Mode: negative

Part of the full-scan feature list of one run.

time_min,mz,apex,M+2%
12.09,172.834,1.9e1,-
12.09,153.873,9.1e0,-
12.09,318.745,3.0e0,-
12.10,311.178,1.8e1,-
12.10,101.935,1.3e1,-
12.10,201.807,8.1e0,-
12.10,151.882,7.1e0,-
12.10,234.827,4.1e0,-
12.12,197.810,3.6e1,-
12.13,125.930,1.6e1,-
12.13,162.841,2.8e1,-
12.13,183.013,1.4e1,-
12.13,162.982,1.2e1,-
12.14,127.880,1.3e1,-
12.14,141.875,9.6e0,-
12.16,216.852,1.3e1,-
12.16,122.900,5.1e0,-
12.17,405.274,2.2e1,-
12.17,118.928,8.1e0,-
12.18,265.152,1.2e1,-
12.19,160.846,2.7e1,-
12.19,172.837,2.0e1,-
12.19,125.938,1.2e1,-
12.19,162.989,1.1e1,-
12.19,159.876,8.1e0,-
12.19,135.901,5.1e0,-
12.19,195.819,2.4e1,-
12.20,197.814,2.7e1,-
12.20,102.946,1.5e1,-
12.20,279.179,6.4e0,-
12.21,208.835,1.1e1,-
12.22,100.935,3.5e1,-
12.23,172.833,3.0e1,-
12.24,114.937,1.5e1,-
12.24,125.877,2.9e1,-
12.24,486.289,8.1e0,-
12.24,123.900,6.7e0,-
12.24,135.902,6.1e0,-
12.25,353.203,6.3e0,-
12.26,117.929,3.2e1,-
12.26,205.843,9.1e0,-
12.27,199.809,1.8e1,-
12.28,151.882,7.1e0,-
12.28,138.884,6.1e0,-
12.28,118.996,6.1e0,-
12.29,127.870,1.5e1,-
12.29,102.945,1.3e1,-
12.31,176.865,7.1e0,-
12.32,168.839,2.2e1,-
12.32,206.831,5.1e0,-
12.33,199.804,1.6e1,-
12.34,137.008,2.2e1,-
12.34,183.023,8.7e0,-
12.35,101.940,8.0e0,-
12.35,741.486,1.1e1,-
12.36,134.894,2.7e1,-
12.36,155.874,6.1e0,-
12.38,172.836,2.7e1,-
12.38,159.875,1.6e1,-
12.38,174.833,1.6e1,-
12.38,145.931,7.0e0,-
12.39,118.934,1.2e1,-
12.39,103.922,9.1e0,-
12.41,178.983,9.8e0,-
12.41,325.175,5.6e0,-
12.41,141.866,1.3e1,-
12.41,206.980,1.2e1,-
12.41,272.792,6.1e0,-
12.42,162.844,3.0e1,-
12.42,312.177,1.1e1,-
12.42,165.853,7.1e0,-
12.43,485.294,2.7e1,-
12.44,117.932,2.4e1,-
12.45,161.866,1.4e1,-
12.46,172.831,2.0e1,-
12.47,100.933,3.6e1,-
12.47,160.845,2.2e1,-
12.47,127.869,1.8e1,-
12.47,114.941,1.1e1,-
12.47,143.868,8.1e0,-
12.47,913.487,3.0e0,-
12.48,102.949,1.3e1,-
12.49,199.801,1.2e1,-
12.49,135.898,7.1e0,-
12.50,176.832,4.1e0,-
12.51,742.486,5.1e0,-
12.51,178.978,5.1e0,-
12.52,311.178,3.5e1,-
12.52,405.269,2.5e1,-
12.52,174.877,1.0e1,-
12.52,312.174,6.1e0,-
12.52,136.868,4.5e0,-
12.53,125.930,1.6e1,-
12.55,117.928,3.2e1,-
12.55,159.870,1.0e1,-
12.56,155.868,4.6e0,-
12.57,137.011,3.3e1,-
12.57,172.833,2.6e1,-
12.57,162.843,1.8e1,-
12.57,161.863,1.2e1,-
